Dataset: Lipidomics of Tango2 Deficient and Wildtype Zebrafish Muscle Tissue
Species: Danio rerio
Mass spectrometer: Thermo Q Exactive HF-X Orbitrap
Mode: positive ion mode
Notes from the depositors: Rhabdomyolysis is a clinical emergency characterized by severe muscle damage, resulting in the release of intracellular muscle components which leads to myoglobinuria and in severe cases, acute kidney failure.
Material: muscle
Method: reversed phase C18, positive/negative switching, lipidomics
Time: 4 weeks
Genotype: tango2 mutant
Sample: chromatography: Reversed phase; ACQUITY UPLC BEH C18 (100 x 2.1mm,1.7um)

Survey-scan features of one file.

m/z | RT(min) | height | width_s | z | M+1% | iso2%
764.641 | 11.63 | 1.3e7 | 8 | - | - | -
629.513 | 11.63 | 1.0e7 | 8 | 1 | 41 | -
639.571 | 11.63 | 9.6e6 | 8 | 1 | 41 | -
752.580 | 11.63 | 9.2e6 | 6 | - | - | -
325.274 | 11.63 | 9.2e6 | 13 | - | - | -
308.295 | 11.63 | 9.1e6 | 8 | - | - | -
1514.116 | 11.63 | 6.3e6 | 5 | - | - | -
1526.150 | 11.63 | 5.7e6 | 8 | - | - | -
537.489 | 11.63 | 5.7e6 | 15 | - | - | -
598.541 | 11.63 | 5.4e6 | 6 | - | - | -
784.527 | 11.63 | 4.0e6 | 5 | - | - | -
603.497 | 11.63 | 2.7e6 | 10 | - | - | -
602.587 | 11.63 | 2.7e6 | 5 | - | - | -
1462.121 | 11.65 | 8.6e6 | 6 | 1 | 85 | 54
870.657 | 11.65 | 7.5e6 | 6 | - | - | -
712.587 | 11.65 | 6.7e6 | 5 | 1 | 50 | 62
695.561 | 11.65 | 4.9e6 | 8 | - | - | -
649.543 | 11.65 | 4.8e6 | 5 | - | - | -
769.591 | 11.65 | 4.5e6 | 10 | - | - | -
1530.149 | 11.65 | 3.5e6 | 11 | - | - | -
892.679 | 11.67 | 5.8e7 | 8 | 1 | 54 | 17
716.560 | 11.67 | 3.9e7 | 19 | - | - | -
651.535 | 11.67 | 3.6e7 | 10 | - | - | -
707.502 | 11.67 | 2.7e7 | 6 | 1 | 46 | -
626.587 | 11.67 | 2.4e7 | 5 | 1 | 43 | -
786.643 | 11.67 | 2.2e7 | 6 | - | - | -
845.652 | 11.67 | 1.7e7 | 5 | 1 | 65 | -
311.237 | 11.67 | 1.7e7 | 10 | 1 | 27 | -
675.555 | 11.67 | 1.3e7 | 8 | 1 | 52 | -
293.226 | 11.67 | 8.1e6 | 10 | - | - | -
240.232 | 11.67 | 5.8e6 | 78 | - | - | -
698.666 | 11.67 | 5.7e6 | 5 | 1 | 48 | -
666.576 | 11.67 | 5.2e6 | 5 | - | - | -
794.655 | 11.67 | 5.1e6 | 9 | - | - | -
924.729 | 11.67 | 4.1e6 | 10 | 1 | 61 | -
781.557 | 11.67 | 3.8e6 | 17 | - | - | -
896.675 | 11.67 | 3.5e6 | 16 | - | - | -
703.577 | 11.67 | 3.1e6 | 18 | - | - | -
644.599 | 11.67 | 3.0e6 | 5 | - | - | -
393.299 | 11.67 | 2.8e6 | 9 | - | - | -
738.625 | 11.69 | 1.8e7 | 6 | 1 | 47 | -
790.563 | 11.69 | 1.5e7 | 56 | - | - | -
639.535 | 11.69 | 1.2e7 | 6 | 1 | 43 | -
656.564 | 11.69 | 1.1e7 | 8 | - | - | -
791.662 | 11.69 | 9.3e6 | 6 | 1 | 35 | -
574.556 | 11.69 | 7.0e6 | 9 | - | - | -
628.602 | 11.69 | 6.9e6 | 5 | - | - | -
576.572 | 11.69 | 6.7e6 | 8 | - | - | -
873.698 | 11.69 | 6.7e6 | 18 | - | - | -
766.655 | 11.69 | 6.6e6 | 6 | 1 | 63 | -
768.591 | 11.69 | 3.9e6 | 19 | - | - | -
1119.789 | 11.69 | 3.7e6 | 5 | - | - | -
787.671 | 11.71 | 3.5e7 | 9 | - | - | -
804.592 | 11.71 | 3.2e7 | 6 | 1 | 54 | -
795.637 | 11.71 | 3.2e7 | 7 | - | - | -
387.290 | 11.71 | 2.2e7 | 7 | 1 | 25 | -
863.703 | 11.71 | 1.7e7 | 6 | 1 | 50 | -
755.644 | 11.71 | 7.4e6 | 7 | - | - | -
586.556 | 11.71 | 7.0e6 | 7 | - | - | -
849.690 | 11.71 | 6.9e6 | 7 | - | - | -
661.517 | 11.71 | 6.3e6 | 6 | - | - | -
648.628 | 11.71 | 5.1e6 | 18 | - | - | -
615.535 | 11.71 | 3.9e6 | 18 | - | - | -
810.644 | 11.71 | 2.6e6 | 6 | - | - | -
780.591 | 11.73 | 4.2e7 | 12 | 1 | 48 | -
310.311 | 11.73 | 2.4e7 | 10 | 1 | 23 | -
282.279 | 11.73 | 2.4e7 | 10 | 1 | 18 | -
361.274 | 11.73 | 2.3e7 | 7 | 1 | 24 | -
768.636 | 11.73 | 2.2e7 | 12 | 1 | 41 | -
779.663 | 11.73 | 1.2e7 | 14 | 1 | 49 | 20
819.636 | 11.73 | 1.2e7 | 5 | - | - | -
808.630 | 11.73 | 1.2e7 | 12 | - | - | -
756.637 | 11.73 | 1.0e7 | 10 | 1 | 55 | -
852.646 | 11.73 | 1.0e7 | 7 | 1 | 37 | -
309.327 | 11.73 | 6.1e6 | 8 | - | - | -
587.548 | 11.73 | 6.0e6 | 9 | - | - | -
836.656 | 11.73 | 6.0e6 | 13 | - | - | -
281.295 | 11.73 | 5.4e6 | 9 | - | - | -
575.539 | 11.73 | 5.4e6 | 18 | 1 | 45 | -
379.285 | 11.73 | 4.6e6 | 5 | - | - | -
847.678 | 11.73 | 3.4e6 | 14 | - | - | -
389.306 | 11.73 | 3.2e6 | 9 | - | - | -
848.617 | 11.73 | 2.9e6 | 8 | - | - | -
738.543 | 11.73 | 2.9e6 | 21 | - | - | -
697.577 | 11.73 | 2.6e6 | 13 | - | - | -
824.615 | 11.75 | 2.3e7 | 7 | 1 | 50 | 15
568.567 | 11.75 | 1.3e7 | 7 | 1 | 43 | -
550.557 | 11.75 | 9.4e6 | 7 | 1 | 41 | -
783.637 | 11.75 | 6.5e6 | 5 | - | - | -
483.369 | 11.75 | 6.2e6 | 7 | - | - | -
283.263 | 11.75 | 5.9e6 | 7 | - | - | -
976.680 | 11.75 | 5.7e6 | 5 | - | - | -
742.574 | 11.75 | 5.6e6 | 16 | - | - | -
718.570 | 11.75 | 4.6e6 | 22 | - | - | -
250.253 | 11.75 | 4.4e6 | 7 | - | - | -
278.284 | 11.75 | 3.3e6 | 12 | - | - | -
296.295 | 11.75 | 2.9e6 | 16 | - | - | -
813.686 | 11.78 | 5.5e7 | 8 | 1 | 51 | 15
830.626 | 11.78 | 3.4e7 | 7 | 1 | 60 | 21
1006.727 | 11.78 | 1.3e7 | 7 | 1 | 66 | -
646.598 | 11.78 | 1.2e7 | 5 | 1 | 38 | -
565.426 | 11.78 | 9.9e6 | 7 | - | - | -
821.654 | 11.78 | 9.7e6 | 12 | - | - | -
311.295 | 11.78 | 6.1e6 | 5 | - | - | -
593.551 | 11.78 | 5.4e6 | 7 | - | - | -
938.661 | 11.78 | 5.0e6 | 5 | - | - | -
1311.856 | 11.78 | 3.3e6 | 5 | 1 | 53 | -
914.697 | 11.78 | 3.1e6 | 7 | - | - | -
805.681 | 11.80 | 3.5e7 | 8 | 1 | 50 | 13
854.664 | 11.80 | 3.3e7 | 12 | 1 | 56 | -
889.719 | 11.80 | 1.7e7 | 7 | - | - | -
612.593 | 11.80 | 9.8e6 | 7 | 1 | 44 | -
1020.338 | 11.80 | 7.9e6 | 4 | 1 | 97 | -
806.606 | 11.80 | 6.8e6 | 10 | 1 | 68 | -
623.541 | 11.80 | 4.3e6 | 5 | - | - | -
906.722 | 11.80 | 3.0e6 | 25 | - | - | -
801.659 | 11.82 | 2.9e7 | 8 | - | - | -
682.634 | 11.82 | 2.2e7 | 7 | 1 | 49 | -
641.551 | 11.82 | 1.8e7 | 7 | 1 | 48 | -
810.683 | 11.82 | 1.8e7 | 7 | - | - | -
850.666 | 11.82 | 1.7e7 | 8 | 1 | 44 | -
664.624 | 11.82 | 1.6e7 | 7 | 1 | 43 | -
856.638 | 11.82 | 1.5e7 | 7 | - | - | -
844.689 | 11.82 | 1.2e7 | 7 | 1 | 48 | -
822.600 | 11.82 | 1.1e7 | 7 | - | - | -
942.695 | 11.82 | 9.3e6 | 7 | 1 | 57 | -
828.612 | 11.82 | 9.0e6 | 7 | 1 | 53 | -
630.554 | 11.82 | 8.9e6 | 7 | - | - | -
711.555 | 11.82 | 7.7e6 | 7 | 1 | 57 | -
594.583 | 11.82 | 7.4e6 | 11 | 1 | 47 | -
782.606 | 11.82 | 7.2e6 | 8 | 1 | 47 | -
681.583 | 11.82 | 5.8e6 | 9 | - | - | -
687.594 | 11.82 | 4.9e6 | 5 | - | - | -
757.558 | 11.82 | 4.1e6 | 50 | - | - | -
858.653 | 11.82 | 3.4e6 | 5 | - | - | -
663.556 | 11.84 | 4.3e7 | 7 | 1 | 46 | -
944.710 | 11.84 | 3.2e7 | 8 | 1 | 62 | 24
685.538 | 11.84 | 6.7e6 | 5 | - | - | -
809.634 | 11.84 | 5.1e6 | 12 | - | - | -
641.586 | 11.84 | 4.1e6 | 8 | - | - | -
1562.254 | 11.84 | 3.7e6 | 11 | - | - | -
770.606 | 11.84 | 3.6e6 | 7 | 1 | 58 | -
796.619 | 11.86 | 5.0e7 | 7 | 1 | 43 | -
657.582 | 11.86 | 3.9e7 | 7 | 1 | 46 | -
562.556 | 11.86 | 2.1e7 | 8 | 1 | 34 | -
407.316 | 11.86 | 2.1e7 | 7 | 1 | 28 | -
820.584 | 11.86 | 1.7e7 | 7 | 1 | 56 | -
780.646 | 11.86 | 1.3e7 | 5 | 1 | 45 | -
1548.274 | 11.86 | 1.2e7 | 5 | 1 | 79 | -
487.282 | 11.86 | 9.4e6 | 7 | - | - | -
333.279 | 11.86 | 8.2e6 | 7 | - | - | -
830.658 | 11.86 | 5.9e6 | 5 | - | - | -
737.544 | 11.86 | 4.8e6 | 5 | - | - | -
351.290 | 11.86 | 3.8e6 | 5 | - | - | -
544.546 | 11.86 | 3.0e6 | 9 | - | - | -
656.619 | 11.89 | 5.3e7 | 7 | 1 | 45 | 10
638.609 | 11.89 | 3.6e7 | 7 | 1 | 36 | -
818.674 | 11.89 | 2.7e7 | 12 | 1 | 45 | -
671.562 | 11.89 | 1.9e7 | 7 | 1 | 43 | -
688.589 | 11.89 | 1.4e7 | 7 | - | - | -
693.543 | 11.89 | 9.8e6 | 7 | 1 | 42 | -
752.641 | 11.89 | 8.4e6 | 7 | - | - | -
668.618 | 11.89 | 7.1e6 | 22 | - | - | -
666.639 | 11.89 | 5.3e6 | 7 | - | - | -
828.692 | 11.89 | 3.7e6 | 8 | - | - | -
650.573 | 11.89 | 3.6e6 | 14 | - | - | -
621.602 | 11.89 | 3.4e6 | 9 | - | - | -
770.649 | 11.89 | 3.2e6 | 19 | - | - | -
835.684 | 11.89 | 2.8e6 | 9 | - | - | -
627.533 | 11.91 | 3.6e7 | 7 | 1 | 44 | -
361.274 | 11.91 | 3.0e7 | 7 | 1 | 29 | -
794.688 | 11.91 | 2.7e7 | 7 | 1 | 58 | -
970.726 | 11.91 | 2.3e7 | 7 | 1 | 70 | -
683.501 | 11.91 | 1.9e7 | 7 | 1 | 49 | -
878.663 | 11.91 | 1.5e7 | 8 | 1 | 62 | -
287.237 | 11.91 | 1.3e7 | 5 | - | - | -
269.227 | 11.91 | 1.0e7 | 8 | - | - | -
647.671 | 11.91 | 9.4e6 | 5 | - | - | -
632.635 | 11.91 | 8.6e6 | 7 | - | - | -
908.736 | 11.91 | 7.5e6 | 32 | 1 | 64 | -
910.691 | 11.91 | 5.0e6 | 7 | 1 | 49 | -
969.715 | 11.91 | 4.5e6 | 7 | - | - | -
592.567 | 11.91 | 4.1e6 | 8 | - | - | -
924.732 | 11.91 | 3.9e6 | 13 | 1 | 69 | -
607.392 | 11.91 | 3.8e6 | 71 | - | - | -
655.528 | 11.91 | 3.3e6 | 13 | - | - | -
845.712 | 11.93 | 3.3e7 | 8 | 1 | 54 | 14
619.566 | 11.93 | 1.6e7 | 8 | 1 | 47 | -
359.258 | 11.93 | 1.6e7 | 7 | - | - | -
663.454 | 11.93 | 1.5e7 | 96 | - | - | -
678.571 | 11.93 | 7.4e6 | 13 | - | - | -
633.545 | 11.93 | 7.3e6 | 9 | 1 | 61 | -
801.616 | 11.93 | 7.0e6 | 15 | - | - | -
939.848 | 11.93 | 3.8e6 | 7 | 1 | 82 | -
551.504 | 11.95 | 4.8e7 | 11 | 1 | 39 | 8
387.290 | 11.95 | 3.7e7 | 7 | 1 | 28 | -
480.155 | 11.95 | 1.9e7 | 147 | - | - | -
633.486 | 11.95 | 1.6e7 | 8 | 1 | 38 | -
591.497 | 11.95 | 1.6e7 | 8 | 1 | 37 | -
621.546 | 11.95 | 1.5e7 | 8 | 1 | 47 | -
